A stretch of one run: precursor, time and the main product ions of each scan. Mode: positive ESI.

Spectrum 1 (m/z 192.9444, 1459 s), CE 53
100.8830,49.1|100.1050,44.7|92.0050,100.0|91.9998,82.7.

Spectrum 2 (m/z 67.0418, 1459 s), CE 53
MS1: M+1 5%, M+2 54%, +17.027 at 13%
64.2915,97.5|63.6781,97.4|53.4947,100.0|50.9125,88.1.

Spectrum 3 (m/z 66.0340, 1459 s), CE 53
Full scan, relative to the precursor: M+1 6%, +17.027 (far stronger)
66.0341,100.0.

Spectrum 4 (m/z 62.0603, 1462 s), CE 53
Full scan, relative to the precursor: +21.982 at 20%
62.0603,100.0.

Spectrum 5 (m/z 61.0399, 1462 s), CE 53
61.0399,100.0|50.9063,13.9.

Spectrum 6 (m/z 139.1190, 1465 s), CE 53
92.1103,100.0|74.0867,9.5|65.9833,5.2.

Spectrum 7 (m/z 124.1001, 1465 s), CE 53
119.8391,14.4|77.0913,100.0|63.0808,14.1.

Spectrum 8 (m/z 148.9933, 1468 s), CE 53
141.3392,100.0|114.8111,94.4|68.2006,92.1|51.1441,86.8|50.0565,93.4.

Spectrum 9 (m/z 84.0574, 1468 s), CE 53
56.0498,100.0.

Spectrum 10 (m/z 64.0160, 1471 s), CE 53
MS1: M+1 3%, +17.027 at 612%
64.0186,100.0|50.2407,74.0.

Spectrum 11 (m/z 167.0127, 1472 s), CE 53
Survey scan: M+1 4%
126.0546,34.8|121.0843,100.0|104.0577,36.0.

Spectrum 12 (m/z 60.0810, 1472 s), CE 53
60.0811,100.0|60.0560,2.5|60.0447,6.7.

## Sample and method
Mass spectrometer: Thermo Q Exactive Orbitrap
Study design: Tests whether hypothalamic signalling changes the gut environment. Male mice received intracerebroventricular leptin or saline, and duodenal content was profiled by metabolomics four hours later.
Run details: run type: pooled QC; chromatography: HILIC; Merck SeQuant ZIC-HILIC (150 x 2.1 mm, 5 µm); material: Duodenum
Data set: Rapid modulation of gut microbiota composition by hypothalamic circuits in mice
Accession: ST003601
